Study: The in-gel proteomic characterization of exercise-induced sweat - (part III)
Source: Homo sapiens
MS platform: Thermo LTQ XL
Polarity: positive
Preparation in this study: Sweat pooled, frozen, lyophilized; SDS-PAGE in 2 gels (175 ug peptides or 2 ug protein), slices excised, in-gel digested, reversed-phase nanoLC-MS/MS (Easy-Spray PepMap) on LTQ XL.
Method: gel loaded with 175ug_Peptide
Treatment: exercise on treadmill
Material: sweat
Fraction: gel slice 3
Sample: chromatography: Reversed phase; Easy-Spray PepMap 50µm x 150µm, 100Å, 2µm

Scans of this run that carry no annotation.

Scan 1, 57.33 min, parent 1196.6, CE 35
very strong (> 50 %) | 710.5 1179.6
strong (20–50 %) | 1178.2 1178.8
medium (5–20 %) | 452.3 618.2 796.6 807.8 825.6 1013.7 1031.5 1052.5 1060.0 1082.1 1105.9 1115.2 1130.3 1136.5 1139.8 1150.1 1159.9 1160.8 1162.6 1164.4 1165.5 1166.9 1170.4 1173.9

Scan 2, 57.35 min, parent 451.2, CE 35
very strong (> 50 %) | 433.1
medium (5–20 %) | 357.0 395.1 407.0 415.1 423.1 431.3 434.1
weak (≤ 5 %) | 335.1 337.1 353.1 363.3 367.2 377.0 389.3 391.2 392.8 408.3 409.3 410.2 413.0 451.1

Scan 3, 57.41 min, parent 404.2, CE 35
very strong (> 50 %) | 385.6 386.2
strong (20–50 %) | 362.9 387.0 388.1
medium (5–20 %) | 309.8 317.3 330.3 342.1 343.0 347.2 348.2 357.3 358.1 359.1 360.0 361.0 362.3 363.9 368.2 369.1 375.7 376.4 384.5 389.1 403.9
weak (≤ 5 %) | 310.6 331.4

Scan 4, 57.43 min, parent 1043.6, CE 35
very strong (> 50 %) | 1025.8 1026.6
strong (20–50 %) | 462.2 929.9 1027.6
medium (5–20 %) | 346.3 565.2 640.5 705.5 759.9 781.5 842.5 843.5 908.7 962.1 972.5 984.3 989.8 997.8 999.7 1000.6 1001.8 1005.9 1008.2 1009.6 1016.3 1021.4 1023.9

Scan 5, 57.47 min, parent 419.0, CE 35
very strong (> 50 %) | 401.1
strong (20–50 %) | 400.2
medium (5–20 %) | 305.2 359.1 361.1 362.3 373.2 374.1 375.1 376.3 378.1 381.4 382.5 383.3 391.1 399.0 403.1
weak (≤ 5 %) | 325.1 345.3 346.5 347.3 356.3 358.3 360.0 377.3 397.7 402.2 419.1

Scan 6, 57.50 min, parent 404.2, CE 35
very strong (> 50 %) | 386.1
strong (20–50 %) | 363.2 385.3 387.0 387.9
medium (5–20 %) | 317.1 318.8 342.2 346.2 348.2 359.2 360.1 361.3 362.6 367.3 368.1 376.0 389.0 404.0
weak (≤ 5 %) | 287.1 303.2 310.3 343.1 347.1 357.2 358.0 369.0 375.2

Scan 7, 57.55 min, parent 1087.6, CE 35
very strong (> 50 %) | 728.5 1069.0
strong (20–50 %) | 727.7 1050.9 1065.5 1069.9
medium (5–20 %) | 360.3 481.4 710.5 751.4 840.5 924.6 951.2 958.8 973.2 990.4 1015.4 1016.6 1022.5 1025.7 1038.6 1040.4 1041.2 1043.3 1046.1 1048.9 1067.1 1070.9

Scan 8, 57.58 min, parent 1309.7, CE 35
very strong (> 50 %) | 710.4 1291.1 1292.7
strong (20–50 %) | 1162.4 1258.2 1273.2 1288.2 1291.9
medium (5–20 %) | 441.2 580.5 694.9 731.3 747.0 782.1 1000.2 1080.6 1103.4 1121.7 1124.3 1139.7 1155.3 1177.1 1244.7 1253.1 1260.5 1270.7 1272.1 1274.5

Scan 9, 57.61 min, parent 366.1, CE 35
very strong (> 50 %) | 138.1 168.0 204.1 348.1
strong (20–50 %) | 347.3
medium (5–20 %) | 185.4 186.1 294.2 319.2 322.0 323.1 324.1 324.9 330.1 336.4 346.1 349.1
weak (≤ 5 %) | 144.0 237.2 265.1 302.7 309.3 320.1 320.9 331.1 337.3 338.3 365.9

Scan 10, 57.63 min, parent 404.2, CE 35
very strong (> 50 %) | 386.1
strong (20–50 %) | 363.0 385.2 387.0 388.0
medium (5–20 %) | 310.1 317.2 331.1 342.2 348.1 357.2 358.2 359.4 360.2 361.2 362.3 367.6 376.2 378.1 380.7 384.3 389.0 404.3
weak (≤ 5 %) | 321.1 324.2 332.1 345.2 375.4

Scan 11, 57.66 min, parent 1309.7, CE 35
very strong (> 50 %) | 710.4 1291.5 1292.8
medium (5–20 %) | 439.3 450.5 565.2 738.2 761.2 832.8 887.9 893.6 920.4 932.0 939.0 990.4 1046.8 1053.5 1121.8 1125.3 1139.6 1176.7 1196.3 1211.1 1245.8 1273.1 1274.5 1280.6 1288.3

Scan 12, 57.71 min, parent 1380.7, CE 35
very strong (> 50 %) | 710.6 1362.5
strong (20–50 %) | 1361.3 1363.7
medium (5–20 %) | 808.4 858.5 912.7 922.6 989.5 1026.4 1052.6 1079.2 1093.9 1238.0 1256.6 1307.0 1317.8 1318.8 1321.0 1324.9 1334.2 1336.2 1341.8 1342.6 1345.2 1345.9 1350.6 1364.4

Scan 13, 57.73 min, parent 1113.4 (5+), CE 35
very strong (> 50 %) | 1075.0 1094.7 1095.6 1281.5
strong (20–50 %) | 959.2 1004.8 1008.7 1009.4 1012.7 1017.6 1049.6 1052.8 1054.0 1069.2 1071.9 1077.0 1092.3 1118.0 1171.4 1172.3 1197.3 1225.3 1275.5 1335.8 1438.4
medium (5–20 %) | 953.0 993.9 1000.2

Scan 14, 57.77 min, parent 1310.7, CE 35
very strong (> 50 %) | 710.4 1292.7
strong (20–50 %) | 711.7 1139.6 1264.9 1291.7 1293.8
medium (5–20 %) | 555.3 566.5 693.4 730.3 809.3 824.8 825.5 921.5 939.3 988.5 1140.8 1230.0 1237.9 1244.4 1266.9 1273.7 1274.6 1277.3 1280.0 1283.8 1295.5

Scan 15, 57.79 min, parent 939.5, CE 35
very strong (> 50 %) | 710.5
strong (20–50 %) | 920.9 922.6
medium (5–20 %) | 902.8 921.8
weak (≤ 5 %) | 452.3 508.0 693.4 795.0 810.3 837.2 840.3 861.5 876.9 879.1 885.6 893.2 894.7 901.5 903.5 904.7 905.7 911.2 918.9 919.5

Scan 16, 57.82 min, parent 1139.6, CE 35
very strong (> 50 %) | 710.5
strong (20–50 %) | 1120.8 1121.6 1122.6
medium (5–20 %) | 1024.5 1067.2 1079.3 1082.4 1094.7 1100.7 1102.2 1103.3 1104.3 1109.6 1111.3 1119.1
weak (≤ 5 %) | 378.4 676.2 693.8 894.8 1051.9 1074.4 1077.6 1093.6 1105.3 1106.2 1117.0 1117.9

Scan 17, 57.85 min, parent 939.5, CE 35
very strong (> 50 %) | 710.5
strong (20–50 %) | 922.6
medium (5–20 %) | 709.9 921.2
weak (≤ 5 %) | 343.2 469.3 808.6 860.5 895.5 902.4 903.3 918.8 919.5

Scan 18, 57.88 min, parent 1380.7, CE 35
very strong (> 50 %) | 710.5 1362.8 1363.8
strong (20–50 %) | 1196.7 1345.7
medium (5–20 %) | 636.5 825.4 849.2 859.3 1172.3 1253.8 1292.4 1309.7 1320.3 1332.5 1344.9 1346.6 1361.9
weak (≤ 5 %) | 808.3 922.6 1017.9 1302.4 1327.5 1333.5 1338.7 1343.9 1351.8 1357.7

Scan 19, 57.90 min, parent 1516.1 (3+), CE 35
very strong (> 50 %) | 1197.2 1469.7 1497.6 1886.1
strong (20–50 %) | 635.2 972.4 1072.1 1113.5 1228.1 1306.4 1319.2 1366.0 1372.9 1375.2 1421.6 1435.8 1451.9 1453.5 1461.2 1464.0 1485.4 1488.8 1493.3 1498.8 1826.1 1830.3 1833.2 1959.8

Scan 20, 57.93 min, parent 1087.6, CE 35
very strong (> 50 %) | 728.4
strong (20–50 %) | 1068.9
medium (5–20 %) | 471.4 480.9 481.5 582.1 711.0 727.3 840.5 941.4 959.5 1067.4 1069.6
weak (≤ 5 %) | 368.2 500.5 710.0 826.4 843.5 915.0 1014.9 1019.6 1029.1 1032.3 1042.7 1049.0 1050.9 1051.7 1070.2

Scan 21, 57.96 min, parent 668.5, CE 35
very strong (> 50 %) | 467.4 485.4 650.4
strong (20–50 %) | 368.3 396.3 649.8
medium (5–20 %) | 229.3 257.2 350.3 351.3 414.2 465.4 493.4 622.1 624.4 632.5 651.4
weak (≤ 5 %) | 373.0 386.3 440.4 521.3 533.8 566.3 606.5 623.3 625.3 631.7 641.2

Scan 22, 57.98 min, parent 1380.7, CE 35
very strong (> 50 %) | 710.4 1362.6 1363.6
strong (20–50 %) | 1345.8
medium (5–20 %) | 693.5 1196.6 1307.3 1344.5 1350.7 1361.7
weak (≤ 5 %) | 579.5 618.4 653.1 825.5 894.4 1041.6 1052.6 1121.6 1139.7 1179.6 1188.8 1212.3 1291.8 1320.4 1336.7 1343.2 1352.9 1359.6

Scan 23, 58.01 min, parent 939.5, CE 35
very strong (> 50 %) | 710.5
strong (20–50 %) | 922.6
medium (5–20 %) | 920.7 921.6
weak (≤ 5 %) | 343.3 452.3 693.4

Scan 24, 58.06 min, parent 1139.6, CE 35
very strong (> 50 %) | 710.4
strong (20–50 %) | 1121.7 1122.7
medium (5–20 %) | 1120.8
weak (≤ 5 %) | 452.4 579.7 597.5 675.4 676.4 693.5 737.9 765.2 825.6 948.6 968.6 1058.9 1087.5 1095.5 1102.2 1103.1 1104.2 1104.8 1105.8 1107.7 1109.6 1119.3

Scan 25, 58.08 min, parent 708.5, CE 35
very strong (> 50 %) | 646.5 690.5
strong (20–50 %) | 420.3
medium (5–20 %) | 551.3 648.5 664.2 671.8 672.4 680.2 689.6 691.6
weak (≤ 5 %) | 402.4 408.4 517.1 533.2 562.3 622.0 628.7 647.4 652.3 662.1 663.1 666.2 687.9 699.0

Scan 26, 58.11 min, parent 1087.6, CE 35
very strong (> 50 %) | 728.5
medium (5–20 %) | 368.3 481.4 710.4 727.5 840.6 843.5 941.5 1069.5
weak (≤ 5 %) | 360.1 453.3 464.3 489.4 560.3 564.4 582.4 596.3 599.3 822.4 823.4 839.9 959.6 1068.6 1070.6

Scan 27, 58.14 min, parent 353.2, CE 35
very strong (> 50 %) | 335.1
strong (20–50 %) | 271.1 317.2
medium (5–20 %) | 225.2 235.2 243.2 253.2 279.1 285.2 293.2 297.2 307.3 318.3 325.3
weak (≤ 5 %) | 197.1 209.2 211.0 237.1 239.1 245.2 251.2 252.2 259.2 265.3 266.9 291.2 309.3 336.1

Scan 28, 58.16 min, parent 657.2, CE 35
very strong (> 50 %) | 366.1 638.4 639.3
strong (20–50 %) | 204.1
medium (5–20 %) | 274.2 292.1 437.2 526.4 543.2 567.3 569.4 584.3 592.1 594.5 595.2 596.6 601.1 610.3 611.6 612.5 613.2 620.5 621.3 626.8 628.7 637.1 640.1 640.8

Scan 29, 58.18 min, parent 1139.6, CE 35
very strong (> 50 %) | 710.5
strong (20–50 %) | 1120.7 1121.7 1122.7
medium (5–20 %) | 720.4 825.5 941.8 1077.5 1095.9 1102.7 1103.5
weak (≤ 5 %) | 469.0 601.7 620.3 748.3 800.3 808.4 940.0 952.2 954.9 1023.4 1076.5 1080.6 1088.8 1104.4 1109.6 1125.3 1126.5

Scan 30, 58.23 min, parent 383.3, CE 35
very strong (> 50 %) | 365.2
strong (20–50 %) | 337.2 364.3
medium (5–20 %) | 283.2 295.2 309.0 321.3 323.3 327.2 336.3 339.2 347.2 354.3 355.2 356.2 363.1 366.2
weak (≤ 5 %) | 188.2 255.0 269.4 277.2 308.2 310.2 311.2 325.4 326.4 338.2 340.1

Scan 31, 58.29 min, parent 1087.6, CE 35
very strong (> 50 %) | 728.6
strong (20–50 %) | 1069.6
medium (5–20 %) | 481.4 599.4 710.5 727.5 840.4 843.4 941.5 1068.8 1070.6
weak (≤ 5 %) | 360.2 368.3 436.3 453.8 471.5 560.2 582.2 596.4 711.4 812.6 923.6 924.6 959.5 1000.6 1043.6 1051.6 1059.4

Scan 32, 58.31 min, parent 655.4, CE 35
very strong (> 50 %) | 637.5
strong (20–50 %) | 619.4 636.5
medium (5–20 %) | 467.2 481.3 592.6 593.5 595.6 597.1 608.3 609.4 610.4 611.5 627.2 635.2 638.6 639.4 640.4 655.3
weak (≤ 5 %) | 250.4 437.3 491.3 539.4 541.3 581.4 598.2 601.5 626.3

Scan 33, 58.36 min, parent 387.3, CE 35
very strong (> 50 %) | 369.3
strong (20–50 %) | 333.3 351.2 368.6
medium (5–20 %) | 284.4 295.2 315.2 341.1 359.2 367.2 370.2
weak (≤ 5 %) | 162.2 227.1 241.2 245.0 289.3 303.1 317.0 327.1 332.3 342.3 343.2 344.2 345.3 358.6 360.2 373.2 387.2

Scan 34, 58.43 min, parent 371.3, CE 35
very strong (> 50 %) | 353.3
strong (20–50 %) | 335.2
medium (5–20 %) | 253.2 259.3 317.3 352.5
weak (≤ 5 %) | 185.1 199.2 209.0 211.1 213.2 225.2 227.2 235.1 239.2 241.2 243.1 245.2 257.2 265.3 271.2 277.3 283.2 293.3 297.3 311.2 325.3 343.2

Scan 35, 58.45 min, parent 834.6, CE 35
very strong (> 50 %) | 816.2 817.4
strong (20–50 %) | 634.3 648.5 664.0
medium (5–20 %) | 620.4 644.1 647.4 657.1 662.9 664.7 680.2 706.4 721.4 736.4 742.4 743.4 754.5 755.6 773.4 788.2 791.8 798.8 799.5 806.6 807.6 819.9 834.8

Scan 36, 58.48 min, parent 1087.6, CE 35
very strong (> 50 %) | 728.6
strong (20–50 %) | 727.7 1069.6
medium (5–20 %) | 368.2 481.3 582.3 710.5 840.5 941.5 959.2 1051.5 1068.6
weak (≤ 5 %) | 360.1 452.9 471.2 528.2 568.1 600.5 681.9 709.4 822.5 825.6 843.4 939.2 1008.4 1042.4 1043.4 1070.7

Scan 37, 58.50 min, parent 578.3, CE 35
very strong (> 50 %) | 560.3
strong (20–50 %) | 559.4 561.3
medium (5–20 %) | 298.4 373.3 378.3 430.2 471.3 481.7 516.3 518.2 521.5 524.8 532.1 534.2 535.2 542.6 543.4 549.3 550.3 558.3
weak (≤ 5 %) | 245.0 392.2 494.3 507.4 519.0 530.2 531.4

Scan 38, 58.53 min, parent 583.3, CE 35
very strong (> 50 %) | 564.6 565.3
strong (20–50 %) | 519.1 537.5 555.3 563.1 566.4
medium (5–20 %) | 243.0 359.1 373.3 395.3 400.1 418.3 437.1 443.3 454.6 467.2 483.1 520.4 522.1 523.1 536.6 538.4 539.4 543.4 545.1 546.2 547.2

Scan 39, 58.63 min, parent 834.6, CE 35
very strong (> 50 %) | 816.2
strong (20–50 %) | 817.1
medium (5–20 %) | 383.2 459.6 617.3 634.7 646.1 649.3 654.3 662.2 663.0 664.3 672.4 697.2 754.4 760.6 763.8 769.3 770.3 775.0 787.0 790.6 792.3 794.1 798.1 814.3 834.9
weak (≤ 5 %) | 665.2

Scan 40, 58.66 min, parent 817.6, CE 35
very strong (> 50 %) | 373.1 798.8
strong (20–50 %) | 781.4 797.5 799.5 800.3
medium (5–20 %) | 355.0 355.7 406.3 438.3 570.0 577.1 584.7 643.4 692.1 699.4 703.9 717.2 719.1 736.4 749.5 753.5 754.7 757.2 761.4 773.5 787.0 801.2

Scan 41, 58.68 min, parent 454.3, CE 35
very strong (> 50 %) | 373.3
strong (20–50 %) | 355.3 436.3
medium (5–20 %) | 372.6 391.2 398.5 400.0 418.2 426.1 435.4 437.2
weak (≤ 5 %) | 211.0 212.9 241.1 313.2 329.3 357.2 359.7 367.2 370.1 397.4 401.0 404.1 407.8 408.5 410.4 412.3 419.2

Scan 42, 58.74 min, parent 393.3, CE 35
very strong (> 50 %) | 376.3

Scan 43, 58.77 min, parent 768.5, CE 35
very strong (> 50 %) | 750.3
strong (20–50 %) | 751.4
medium (5–20 %) | 505.3 524.9 568.3 580.2 582.9 607.6 628.2 693.3 694.3 712.1 714.7 723.5 724.3 733.0 741.3 753.2
weak (≤ 5 %) | 321.2 333.4 411.3 424.5 502.2 511.0 569.4 667.3 676.3 721.9

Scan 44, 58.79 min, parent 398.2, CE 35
very strong (> 50 %) | 379.2 380.4
strong (20–50 %) | 285.1 369.3 381.3 382.4 383.1
medium (5–20 %) | 171.1 245.2 255.2 284.2 305.1 313.2 314.7 315.3 327.1 329.1 338.7 340.7 341.4 351.3 352.2 353.2 355.0 356.1 370.2 378.0 384.0

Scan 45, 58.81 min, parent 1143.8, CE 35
very strong (> 50 %) | 625.5 839.7 930.2 931.2 1003.2 1108.2
strong (20–50 %) | 511.2 655.3 781.2 949.9 1085.0 1107.0 1124.5 1125.6 1126.3
medium (5–20 %) | 1053.4

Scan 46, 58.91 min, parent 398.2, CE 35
very strong (> 50 %) | 379.4 380.2
strong (20–50 %) | 179.2 315.3 369.1 371.0 382.4 383.4
medium (5–20 %) | 126.8 144.9 196.9 201.3 202.0 203.2 215.3 224.4 228.2 245.1 313.5 314.2 331.1 352.4 354.1 355.2 357.1 362.3 363.1 381.3

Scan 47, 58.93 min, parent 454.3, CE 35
very strong (> 50 %) | 401.3
strong (20–50 %) | 355.3 373.4
medium (5–20 %) | 372.7 418.9 436.3 437.1
weak (≤ 5 %) | 315.5 390.7 407.4 408.3 410.0

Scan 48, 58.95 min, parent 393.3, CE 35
very strong (> 50 %) | 376.3
medium (5–20 %) | 375.3
weak (≤ 5 %) | 374.4

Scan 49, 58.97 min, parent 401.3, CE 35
very strong (> 50 %) | 355.2 383.1
strong (20–50 %) | 337.3 341.0 382.3 384.9 385.8
medium (5–20 %) | 149.6 168.3 170.2 171.9 179.2 226.4 228.0 236.1 259.9 290.3 310.4 311.3 316.5 345.2 351.5 372.3 373.4 381.3 384.3 401.0
weak (≤ 5 %) | 318.4

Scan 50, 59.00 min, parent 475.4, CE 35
very strong (> 50 %) | 376.4
medium (5–20 %) | 457.3
weak (≤ 5 %) | 400.2 447.1

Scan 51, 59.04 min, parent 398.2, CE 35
very strong (> 50 %) | 327.4 379.4 380.4 382.6
strong (20–50 %) | 133.2 195.3 196.8 295.3 315.0 316.1 318.0 340.2 352.1 354.5 361.3 369.0 370.4 375.5 381.2 383.2
medium (5–20 %) | 228.4 241.3 242.0 283.5 286.4 287.3 313.1 314.3
